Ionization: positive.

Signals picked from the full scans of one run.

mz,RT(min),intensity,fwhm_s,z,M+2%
112.014,6.24,2.7e1,3,-,-
111.986,6.24,2.6e1,19,-,-
111.520,6.24,9.7e0,7,-,-
169.981,6.26,1.9e1,32,-,-
143.965,6.27,1.0e1,4,-,-
113.013,6.27,7.1e0,8,-,-
112.962,6.28,1.3e1,6,-,-
142.966,6.28,8.1e0,5,-,-
117.958,6.29,8.0e0,7,-,-
158.005,6.30,1.7e1,5,-,-
431.137,6.31,2.2e1,4,-,-
176.973,6.31,5.1e0,3,-,-
260.891,6.32,3.0e0,5,-,-
111.517,6.33,1.0e1,4,-,-
102.016,6.33,8.1e0,5,-,-
100.014,6.33,7.1e0,3,-,-
127.047,6.33,4.1e0,4,-,-
169.977,6.33,2.2e1,3,-,-
241.889,6.33,2.0e1,8,-,-
114.969,6.35,1.3e1,4,-,-
493.156,6.35,3.0e0,4,-,-
110.519,6.35,3.0e0,7,-,-
116.966,6.35,3.0e0,5,-,-
258.890,6.36,9.1e0,5,-,-
125.985,6.36,4.1e0,3,-,-
113.016,6.38,8.1e0,4,-,-
102.030,6.38,4.1e0,3,-,-
182.988,6.40,2.1e1,4,-,-
112.965,6.41,1.3e1,6,-,-
275.888,6.41,1.0e1,4,-,-
236.950,6.41,1.0e1,5,-,-
126.958,6.41,9.1e0,5,-,-
155.973,6.41,5.1e0,3,-,-
117.935,6.42,8.1e0,6,-,-
100.509,6.43,1.8e1,5,-,-
195.132,6.44,9.1e0,2,-,-
187.957,6.44,4.1e0,4,-,-
110.018,6.44,2.8e1,6,-,-
158.007,6.44,1.5e1,5,-,-
139.988,6.45,1.4e1,12,-,-
113.055,6.45,3.0e0,5,-,-
241.884,6.46,2.3e1,7,-,-
750.228,6.46,4.1e0,4,-,-
101.511,6.46,4.1e0,4,-,-
171.995,6.49,1.6e1,9,-,-
149.954,6.49,8.7e0,6,-,-
130.009,6.49,9.1e0,2,-,-
141.001,6.50,8.1e0,10,-,-
111.521,6.51,1.0e1,5,-,-
208.943,6.51,5.1e0,4,-,-
112.017,6.52,3.3e1,17,-,-
155.001,6.52,1.4e1,4,-,-
185.982,6.52,5.1e0,6,-,-
269.136,6.53,4.2e0,6,-,-
160.969,6.53,4.1e0,5,-,-
146.951,6.53,3.0e0,5,-,-
1484.058,6.53,2.0e0,4,-,-
143.966,6.54,1.0e1,5,-,-
124.958,6.54,6.1e0,7,-,-
102.084,6.54,4.6e0,5,-,-
117.935,6.55,7.9e0,4,-,-
145.927,6.55,1.0e1,5,-,-
109.961,6.55,2.0e0,5,-,-
110.021,6.59,2.3e1,10,-,-
149.951,6.59,7.1e0,6,-,-
129.959,6.59,7.1e0,4,-,-
100.010,6.59,5.1e0,2,-,-
115.968,6.60,2.0e1,2,-,-
114.969,6.60,1.0e1,5,-,-
101.510,6.60,4.3e0,4,-,-
158.009,6.60,1.6e1,4,-,-
113.018,6.61,7.3e0,5,-,-
801.268,6.61,5.1e0,3,-,-
143.957,6.62,7.1e0,4,-,-
147.973,6.62,5.1e0,6,-,-
108.969,6.62,3.0e0,7,-,-
182.986,6.63,1.9e1,4,-,-
139.987,6.63,1.7e1,7,-,-
126.969,6.63,6.1e0,5,-,-
139.027,6.63,3.0e0,4,-,-
152.996,6.65,3.0e0,5,-,-
144.992,6.66,2.0e0,4,-,-
100.011,6.67,6.1e0,7,-,-
115.965,6.69,1.7e1,11,-,-
114.975,6.69,1.1e1,3,-,-
126.962,6.72,9.1e0,4,-,-
102.014,6.72,8.1e0,6,-,-
241.887,6.73,1.8e1,5,-,-
111.519,6.73,1.0e1,5,-,-
130.005,6.73,8.1e0,5,-,-
285.166,6.76,4.3e0,3,-,-
112.517,6.77,6.0e0,3,-,-
139.991,6.77,1.8e1,8,-,-
113.024,6.78,4.1e0,4,-,-
101.079,6.78,3.0e0,5,-,-
176.978,6.80,7.1e0,6,-,-
117.954,6.82,9.7e0,7,-,-
110.019,6.83,2.8e1,13,-,-
158.001,6.83,1.8e1,7,-,-
149.016,6.83,3.0e0,5,-,-
169.980,6.84,2.6e1,7,-,-
100.013,6.85,8.1e0,7,-,-
140.997,6.85,7.1e0,7,-,-
110.514,6.85,5.1e0,6,-,-
102.134,6.87,4.1e0,6,-,-
111.985,6.88,2.2e1,19,-,-
159.966,6.88,1.9e1,7,-,-
137.994,6.88,5.1e0,5,-,-
139.992,6.88,1.7e1,5,-,-
112.522,6.88,8.1e0,2,-,-
129.949,6.89,4.1e0,5,-,-
111.520,6.90,1.0e1,4,-,-
149.949,6.90,7.8e0,3,-,-
165.983,6.91,6.1e0,4,-,-
147.967,6.91,6.1e0,4,-,-
154.991,6.92,1.8e1,4,-,-
110.521,6.93,5.1e0,8,-,-
171.994,6.93,1.8e1,9,-,-
143.965,6.93,1.3e1,5,-,-
113.014,6.94,9.1e0,5,-,-
149.017,6.94,3.0e0,3,-,-
102.013,6.95,7.1e0,3,-,-
427.114,6.96,2.0e0,5,-,-
184.984,6.97,1.6e1,6,-,-
176.974,6.97,6.1e0,5,-,-
109.523,6.97,2.0e0,5,-,-
130.009,6.98,9.1e0,3,-,-
155.975,6.98,8.1e0,3,-,-
158.005,6.99,2.1e1,15,-,-
115.967,6.99,2.0e1,10,-,-
112.517,6.99,8.1e0,6,-,-
497.146,7.00,2.2e1,4,-,-
153.985,7.00,5.1e0,5,-,-
121.960,7.00,4.1e0,4,-,-
100.509,7.01,2.3e1,41,-,-
159.969,7.01,2.1e1,4,-,-
114.977,7.01,1.1e1,5,-,-
144.984,7.01,5.3e0,5,-,-
100.011,7.01,4.1e0,3,-,-
1463.985,7.01,3.0e0,3,-,-
153.128,7.03,2.0e0,5,-,-
143.958,7.04,1.7e1,4,-,-
213.900,7.04,4.1e0,6,-,-
149.956,7.04,1.2e1,6,-,-
241.886,7.05,1.6e1,7,-,-
112.958,7.05,1.5e1,6,-,-
137.996,7.05,5.1e0,3,-,-
117.937,7.06,1.1e1,5,-,-
158.004,7.08,1.5e1,4,-,-
113.016,7.08,6.1e0,5,-,-
153.016,7.08,5.1e0,5,-,-
110.513,7.08,4.1e0,2,-,-
187.960,7.09,9.1e0,5,-,-
111.521,7.10,1.3e1,8,-,-
301.074,7.10,8.1e0,4,-,-
140.998,7.10,7.0e0,11,-,-
110.020,7.11,3.0e1,19,-,-
177.135,7.11,8.1e0,3,-,-
101.509,7.11,3.0e0,4,-,-
115.963,7.12,1.8e1,4,-,-
351.216,7.13,2.7e1,3,-,-
113.013,7.13,7.1e0,3,-,-
114.017,7.13,6.1e0,4,-,-
405.164,7.14,4.1e0,5,-,-
121.096,7.14,3.0e0,4,-,-
184.984,7.15,1.5e1,4,-,-
387.146,7.16,8.2e0,4,-,-
236.937,7.16,7.1e0,4,-,-
269.080,7.16,4.1e0,4,-,-
199.987,7.17,9.5e0,6,-,-
171.994,7.18,1.4e1,5,-,-
111.984,7.19,2.1e1,5,-,-
325.120,7.20,4.1e0,4,-,-
139.992,7.22,2.1e1,6,-,-
102.095,7.22,9.0e0,7,-,-
178.995,7.22,4.1e0,7,-,-
111.518,7.23,1.0e1,9,-,-
331.092,7.23,9.8e0,2,-,-
195.145,7.24,1.5e1,2,-,-
111.983,7.25,2.5e1,7,-,-
115.969,7.25,1.7e1,4,-,-
114.971,7.25,1.6e1,6,-,-
143.042,7.25,5.1e0,5,-,-
187.959,7.26,8.1e0,6,-,-
110.522,7.26,7.1e0,5,-,-
102.092,7.26,6.1e0,4,-,-
528.159,7.26,1.6e1,4,-,-
158.007,7.26,1.6e1,4,-,-
142.965,7.26,8.1e0,5,-,-
124.953,7.26,3.0e0,4,-,-
184.990,7.27,1.7e1,8,-,-
112.518,7.28,9.9e0,4,-,-
169.984,7.30,2.2e1,6,-,-
156.968,7.30,1.5e1,4,-,-
149.956,7.30,1.0e1,4,-,-
100.016,7.30,6.1e0,7,-,-
115.966,7.31,1.8e1,12,-,-
139.987,7.31,1.5e1,4,-,-
102.018,7.31,7.1e0,5,-,-
124.957,7.31,3.0e0,5,-,-
117.938,7.32,7.4e0,6,-,-
101.072,7.33,3.0e0,3,-,-
110.018,7.34,2.4e1,11,-,-
169.979,7.36,2.3e1,7,-,-
417.240,7.36,2.0e0,3,-,-
182.984,7.37,2.3e1,5,-,-
396.222,7.37,1.3e1,4,-,-
185.987,7.37,6.1e0,10,-,-
433.117,7.37,5.0e0,6,-,-
147.935,7.37,2.0e0,3,-,-
154.993,7.37,1.9e1,7,-,-
127.044,7.37,6.1e0,5,-,-
147.963,7.37,4.1e0,4,-,-
132.971,7.37,3.0e0,4,-,-
102.512,7.38,3.0e0,6,-,-
130.011,7.40,8.1e0,9,-,-
140.998,7.40,6.1e0,5,-,-
113.018,7.41,9.1e0,9,-,-
139.985,7.42,1.5e1,6,-,-
258.886,7.42,1.1e1,5,-,-
112.517,7.42,1.2e1,3,-,-
171.146,7.42,5.1e0,5,-,-
102.006,7.43,6.1e0,4,-,-
111.986,7.44,2.5e1,5,-,-
143.961,7.44,1.5e1,5,-,-
159.969,7.44,1.5e1,5,-,-
199.984,7.45,9.1e0,4,-,-
102.023,7.45,4.1e0,4,-,-
110.020,7.46,2.1e1,4,-,-
158.007,7.46,1.6e1,6,-,-
182.986,7.48,2.2e1,10,-,-
213.894,7.48,5.1e0,3,-,-
147.118,7.48,1.6e1,6,-,-
165.989,7.48,1.0e1,3,-,-
100.971,7.48,3.0e0,4,-,-
100.511,7.49,1.7e1,15,-,-
113.013,7.50,1.0e1,5,-,-
112.514,7.50,7.1e0,4,-,-
110.020,7.54,2.3e1,7,-,-
238.060,7.54,9.1e0,4,-,-
149.136,7.55,3.0e1,4,-,-
102.023,7.55,8.1e0,4,-,-
126.955,7.55,5.3e0,4,-,-
151.112,7.55,3.0e0,5,-,-
387.171,7.56,2.4e1,5,-,-
323.095,7.56,1.9e1,3,-,-
101.510,7.56,6.1e0,7,-,-
279.078,7.56,5.9e0,3,-,-
387.177,7.57,2.2e1,8,-,-
159.118,7.57,1.5e1,4,-,-
135.113,7.57,1.1e1,4,-,-
367.159,7.58,1.9e1,4,-,-
112.518,7.58,9.1e0,11,-,-
102.093,7.58,8.1e0,6,-,-
267.064,7.59,1.0e1,4,-,-
187.961,7.59,7.9e0,7,-,-
129.958,7.59,5.1e0,5,-,-
143.044,7.59,4.1e0,3,-,-
112.983,7.60,7.1e0,4,-,-
142.958,7.61,7.1e0,5,-,-
184.990,7.62,1.3e1,9,-,-
149.953,7.62,8.1e0,7,-,-
165.984,7.62,4.1e0,3,-,-
117.961,7.63,9.1e0,6,-,-
165.133,7.63,8.1e0,3,-,-
105.070,7.64,8.7e0,7,-,-
171.158,7.64,7.1e0,3,-,-
162.140,7.64,2.1e1,3,-,-
480.219,7.64,1.2e1,4,-,-
115.964,7.65,1.9e1,4,-,-
133.104,7.65,1.8e1,3,-,-
268.075,7.65,1.8e1,8,-,-
137.131,7.65,1.3e1,6,-,-
167.151,7.65,5.8e0,5,-,-
119.089,7.66,2.2e1,4,-,-
111.521,7.66,1.3e1,13,-,-
717.435,7.66,6.1e0,5,-,-
309.107,7.67,1.9e1,9,-,-
135.116,7.67,1.3e1,4,-,-
236.947,7.67,6.1e0,4,-,-
162.133,7.68,2.3e1,3,-,-
273.081,7.68,1.8e1,5,-,-
123.083,7.69,8.1e0,2,-,-
110.021,7.72,2.8e1,5,-,-
100.014,7.72,6.1e0,18,-,-
111.984,7.74,2.9e1,5,-,-
483.252,7.74,1.4e1,3,-,-
275.888,7.74,5.6e0,5,-,-
414.009,7.74,5.1e0,5,-,-
127.968,7.74,4.1e0,4,-,-
130.002,7.75,1.0e1,3,-,-
140.991,7.75,8.1e0,5,-,-
158.006,7.75,1.8e1,11,-,-
169.976,7.75,1.7e1,7,-,-
268.080,7.76,9.8e0,5,-,-
117.934,7.76,8.2e0,3,-,-
196.006,7.76,5.1e0,4,-,-
101.015,7.76,3.0e0,6,-,-
107.083,7.77,6.1e0,4,-,-
236.939,7.77,6.0e0,5,-,-
114.971,7.78,1.0e1,8,-,-
159.961,7.79,8.1e0,4,-,-
102.100,7.79,6.1e0,4,-,-
109.097,7.79,2.0e0,5,-,-
185.977,7.80,5.7e0,5,-,-
171.998,7.81,1.5e1,4,-,-
156.992,7.81,1.3e1,4,-,-
153.992,7.81,6.1e0,4,-,-
139.986,7.81,1.8e1,4,-,-
111.520,7.82,1.0e1,3,-,-
127.967,7.82,4.1e0,3,-,-
156.972,7.83,1.6e1,6,-,-
258.894,7.83,1.4e1,4,-,-
184.986,7.83,1.0e1,5,-,-
156.965,7.84,1.2e1,7,-,-
113.010,7.84,7.1e0,4,-,-
208.945,7.84,5.1e0,4,-,-
306.926,7.84,4.1e0,4,-,-
111.985,7.85,2.6e1,4,-,-
140.995,7.85,1.1e1,4,-,-
114.973,7.86,9.5e0,4,-,-
117.962,7.86,7.1e0,10,-,-
154.993,7.87,2.9e1,6,-,-
115.965,7.87,2.3e1,4,-,-
485.274,7.87,5.1e0,3,-,-
241.886,7.88,2.1e1,18,-,-
112.956,7.88,1.6e1,3,-,-
113.017,7.88,8.0e0,4,-,-
147.970,7.88,7.1e0,3,-,-
531.298,7.90,1.1e1,5,-,-
117.930,7.90,8.1e0,4,-,-
518.123,7.90,4.1e0,4,-,-
101.011,7.91,4.1e0,5,-,-
101.080,7.92,4.1e0,3,-,-
567.310,7.92,2.5e1,8,-,-
258.894,7.92,1.6e1,2,-,-
171.145,7.92,6.1e0,3,-,-
148.970,7.92,6.1e0,4,-,-
547.285,7.92,4.1e0,4,-,-
284.913,7.92,4.1e0,3,-,-
102.130,7.93,6.1e0,4,-,-
638.246,7.94,2.9e1,8,-,-
145.932,7.94,1.5e1,6,-,-
117.971,7.94,7.1e0,3,-,-
585.338,7.94,2.0e0,3,-,-
567.325,7.95,2.9e1,4,-,-
199.982,7.95,5.1e0,5,-,-
114.970,7.96,1.8e1,6,-,-
113.013,7.97,8.1e0,4,-,-
102.091,7.97,6.2e0,12,-,-
101.507,7.97,5.8e0,5,-,-
111.519,7.97,1.5e1,12,-,-
116.978,7.97,4.1e0,3,-,-
549.311,7.98,3.6e1,4,-,-
145.937,7.98,1.9e1,8,-,-
143.964,7.98,1.6e1,3,-,-
184.985,7.98,1.4e1,7,-,-
158.008,7.98,1.3e1,7,-,-
301.256,7.98,1.2e1,3,-,-
100.011,7.99,8.1e0,5,-,-
110.961,7.99,6.1e0,5,-,-
100.509,8.00,2.6e1,31,-,-
126.957,8.00,1.1e1,3,-,-
117.959,8.00,1.0e1,3,-,-
102.087,8.00,6.1e0,6,-,-
204.971,8.00,4.1e0,4,-,-
144.945,8.00,4.1e0,2,-,-
171.992,8.01,1.6e1,5,-,-
114.016,8.01,5.1e0,4,-,-
115.969,8.03,2.4e1,11,-,-
602.347,8.03,5.1e0,5,-,-
169.978,8.05,2.3e1,6,-,-
467.277,8.05,5.1e0,5,-,-
102.125,8.05,4.5e0,7,-,-
241.882,8.07,2.2e1,4,-,-
112.522,8.07,8.1e0,5,-,-
167.995,8.07,3.5e0,4,-,-
137.991,8.08,7.9e0,3,-,-
112.959,8.08,1.5e1,5,-,-
165.982,8.08,8.1e0,10,-,-
102.031,8.08,5.9e0,3,-,-
153.006,8.10,4.1e0,6,-,-
153.984,8.11,7.5e0,6,-,-
158.005,8.12,1.7e1,4,-,-
204.972,8.12,4.1e0,4,-,-
144.970,8.13,3.0e0,5,-,-
114.977,8.14,1.1e1,3,-,-
113.012,8.14,8.1e0,2,-,-
139.988,8.14,2.2e1,6,-,-
110.525,8.14,5.4e0,7,-,-
112.958,8.15,1.5e1,4,-,-
258.892,8.16,1.5e1,5,-,-
102.095,8.16,1.0e1,7,-,-
126.961,8.16,8.1e0,6,-,-
125.971,8.16,5.1e0,7,-,-
142.969,8.17,1.1e1,4,-,-
102.090,8.17,5.1e0,4,-,-
171.149,8.17,5.1e0,4,-,-
100.956,8.17,4.1e0,5,-,-
391.801,8.17,3.0e0,4,-,-
